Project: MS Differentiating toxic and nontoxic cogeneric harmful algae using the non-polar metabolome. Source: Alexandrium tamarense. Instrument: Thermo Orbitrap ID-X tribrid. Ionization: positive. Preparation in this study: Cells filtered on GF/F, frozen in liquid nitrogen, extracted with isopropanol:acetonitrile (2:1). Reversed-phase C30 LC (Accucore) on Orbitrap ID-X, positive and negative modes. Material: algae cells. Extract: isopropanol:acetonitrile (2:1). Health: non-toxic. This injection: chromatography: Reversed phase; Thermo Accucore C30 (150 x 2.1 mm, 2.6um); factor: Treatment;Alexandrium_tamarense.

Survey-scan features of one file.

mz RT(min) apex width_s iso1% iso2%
628.406 1.68 4.3e5 5 - -
748.542 1.68 4.1e5 3 40 -
772.412 1.68 3.8e5 3 - -
660.489 1.69 1.2e6 3 33 -
616.463 1.71 2.4e6 3 39 -
347.219 1.71 1.0e6 4 24 -
1145.722 1.71 5.3e5 2 109 -
728.437 1.71 3.9e5 2 - -
532.384 1.72 2.9e6 3 32 5
488.358 1.72 2.5e6 4 28 -
1123.740 1.72 2.0e6 3 62 23
646.395 1.72 1.1e6 9 41 -
173.448 1.72 5.9e5 5 - -
997.556 1.72 4.3e5 13 - -
662.390 1.72 4.1e5 3 53 -
377.269 1.73 8.6e5 2 - -
489.340 1.73 6.0e5 3 34 -
467.302 1.73 5.1e5 3 - -
445.314 1.74 1.2e6 3 28 -
423.332 1.74 7.1e5 3 - -
561.304 1.74 6.0e5 4 - -
400.306 1.74 5.9e5 3 - -
408.368 1.74 5.7e5 3 - -
495.333 1.74 5.7e5 4 - -
674.447 1.74 5.6e5 3 - -
356.279 1.74 4.2e5 3 - -
584.379 1.74 4.2e5 3 - -
468.389 1.75 2.6e6 3 23 -
401.287 1.75 1.4e6 4 19 -
598.395 1.75 1.1e6 5 38 -
674.426 1.75 7.3e5 4 47 -
452.395 1.75 6.2e5 3 - -
466.410 1.75 4.5e5 3 - -
343.253 1.75 4.3e5 2 - -
428.337 1.75 3.9e5 5 30 -
444.332 1.76 3.3e6 4 26 -
422.384 1.76 9.5e5 3 26 -
596.343 1.76 8.6e5 3 - -
512.416 1.76 7.1e5 6 35 -
560.380 1.76 4.9e5 7 32 -
674.447 1.76 4.7e5 2 - -
326.355 1.76 4.5e5 3 - -
308.280 1.77 1.8e6 3 17 -
357.261 1.77 1.3e6 3 13 -
520.384 1.77 6.4e5 3 - -
409.274 1.77 5.5e5 4 - -
784.463 1.77 5.3e5 3 46 -
420.311 1.77 4.4e5 6 - -
313.235 1.78 5.0e5 3 - -
752.473 1.78 4.9e5 4 - -
592.373 1.78 4.9e5 3 - -
384.311 1.78 4.0e5 5 - -
692.416 1.79 2.2e6 7 45 11
664.384 1.79 1.3e6 8 40 24
680.425 1.79 4.7e5 3 - -
556.442 1.79 4.1e5 4 - -
708.411 1.80 3.8e6 5 42 10
516.353 1.80 5.3e5 3 23 -
590.400 1.80 4.9e5 3 76 -
724.463 1.80 4.1e5 4 47 -
680.379 1.80 2.5e6 7 41 9
482.332 1.80 1.3e6 3 26 -
514.374 1.80 9.0e5 3 23 -
487.288 1.80 6.0e5 3 26 -
303.253 1.80 5.7e5 3 - -
510.364 1.80 3.9e5 3 - -
685.335 1.80 3.8e5 5 53 -
996.553 1.81 7.9e5 14 - -
568.387 1.81 7.2e5 3 54 -
995.540 1.81 5.0e5 8 - -
1074.715 1.81 4.4e5 3 49 26
709.356 1.82 7.0e5 4 50 -
624.411 1.82 5.5e5 4 31 -
704.401 1.82 4.3e5 4 39 -
698.426 1.83 1.0e6 7 51 -
524.361 1.83 7.2e5 3 61 -
1030.688 1.83 5.6e5 3 65 22
746.526 1.83 4.1e5 3 41 -
608.343 1.83 4.1e5 3 38 -
692.401 1.83 3.8e5 6 53 -
668.437 1.83 3.7e5 4 45 -
564.390 1.84 1.2e6 3 - -
326.378 1.84 1.1e6 3 24 -
942.636 1.84 1.1e6 3 58 13
702.500 1.84 8.3e5 3 36 -
986.662 1.84 7.0e5 4 64 26
502.348 1.84 5.2e5 4 75 -
480.335 1.84 4.5e5 3 78 -
284.331 1.85 2.6e6 3 27 -
898.610 1.85 1.4e6 4 57 12
658.474 1.85 1.3e6 3 37 -
448.291 1.85 9.3e5 3 - -
518.369 1.85 4.4e5 4 - -
614.447 1.86 2.1e6 3 28 8
343.332 1.86 5.9e5 4 25 -
418.353 1.86 5.7e5 6 - -
280.264 1.86 4.8e5 3 - -
298.274 1.86 4.4e5 5 24 -
458.322 1.86 3.9e5 3 48 -
570.421 1.87 2.8e6 3 30 -
810.558 1.87 2.4e6 4 41 13
854.584 1.87 1.8e6 4 51 14
711.372 1.87 1.0e6 3 41 9
699.372 1.87 4.3e5 2 - -
341.353 1.87 3.9e5 4 - -
526.395 1.88 2.9e6 4 32 -
369.125 1.88 1.0e6 3 18 -
706.417 1.88 8.7e5 6 46 -
414.183 1.88 8.1e5 4 24 -
836.552 1.88 5.2e5 3 - -
456.230 1.88 4.7e5 3 - -
718.531 1.88 3.8e5 4 - -
766.531 1.89 2.7e6 3 43 12
683.423 1.89 1.5e6 3 41 -
614.426 1.89 7.7e5 6 46 -
307.227 1.89 5.5e5 3 - -
722.505 1.90 3.4e6 3 41 7
512.356 1.90 2.0e6 3 29 -
482.369 1.90 1.7e6 4 29 -
630.479 1.90 9.3e5 3 - -
894.485 1.90 5.1e5 3 46 -
304.300 1.90 5.0e5 3 - -
674.505 1.90 4.9e5 3 40 -
724.442 1.90 4.4e5 7 65 -
487.324 1.90 3.9e5 3 - -
678.479 1.91 3.2e6 3 39 8
626.426 1.91 1.1e6 3 29 -
701.246 1.91 9.6e5 2 38 -
586.452 1.91 8.1e5 3 32 -
428.337 1.91 6.7e5 4 29 -
702.442 1.91 4.7e5 5 40 -
534.381 1.91 4.5e5 3 - -
852.547 1.91 4.2e5 13 55 -
443.298 1.91 4.0e5 4 - -
399.272 1.91 3.7e5 2 - -
634.452 1.91 2.7e6 4 38 8
582.364 1.91 1.2e6 3 27 -
908.500 1.91 1.0e6 4 55 -
474.358 1.91 5.3e5 3 - -
355.284 1.91 3.8e5 3 - -
422.348 1.91 3.8e5 7 25 -
590.426 1.92 2.9e6 3 31 -
438.343 1.92 1.2e6 5 29 -
542.426 1.92 9.3e5 3 19 -
365.247 1.92 8.8e5 3 34 -
830.469 1.92 7.3e5 6 52 -
648.432 1.92 4.3e5 4 - -
910.552 1.92 4.2e5 20 66 -
1265.374 1.92 4.2e5 3 - -
685.251 1.93 2.8e6 4 47 16
546.400 1.93 2.7e6 4 29 7
625.193 1.93 1.8e6 4 40 14
730.441 1.93 1.6e6 3 35 -
646.416 1.93 1.6e6 4 36 -
647.175 1.93 1.0e6 4 42 18
834.500 1.93 9.8e5 11 - -
666.220 1.93 8.1e5 4 51 -
848.479 1.93 7.7e5 7 53 -
498.400 1.93 7.3e5 3 40 -
726.458 1.93 6.5e5 6 73 51
850.495 1.93 6.3e5 13 50 22
714.458 1.93 5.9e5 7 56 30
618.421 1.93 5.8e5 3 33 -
934.568 1.93 5.7e5 11 57 -
714.479 1.93 5.2e5 4 29 -
704.422 1.93 4.0e5 3 - -
804.568 1.93 4.0e5 2 - -
502.374 1.94 2.4e6 3 25 -
391.263 1.94 2.1e6 3 23 -
402.358 1.94 2.1e6 3 23 -
360.363 1.94 1.8e6 3 28 -
1249.379 1.94 1.2e6 3 87 48
642.220 1.94 9.9e5 4 33 16
760.542 1.94 8.0e5 3 40 -
742.474 1.94 7.8e5 4 51 25
454.374 1.94 7.2e5 3 28 -
604.406 1.94 6.7e5 3 28 -
670.251 1.94 5.0e5 4 56 -
952.578 1.94 5.0e5 8 72 -
850.531 1.94 4.8e5 11 - -
371.345 1.94 3.8e5 3 - -
410.348 1.95 7.1e5 3 - -
716.516 1.96 1.7e6 3 40 -
458.348 1.96 1.3e6 3 34 -
394.316 1.96 9.9e5 3 - -
660.432 1.96 8.0e5 4 38 -
442.353 1.96 5.9e5 3 - -
486.379 1.96 4.3e5 3 26 -
456.368 1.97 1.3e6 2 - -
656.416 1.97 1.3e6 4 46 -
337.237 1.97 8.5e5 3 24 -
373.253 1.97 7.7e5 3 - -
369.264 1.97 7.6e5 3 - -
470.384 1.97 7.2e5 2 26 -
370.295 1.97 7.2e5 3 - -
341.248 1.97 6.9e5 4 29 -
595.374 1.97 6.8e5 3 41 -
688.463 1.97 6.7e5 3 46 -
839.455 1.97 6.7e5 6 46 -
691.471 1.97 6.6e5 3 42 -
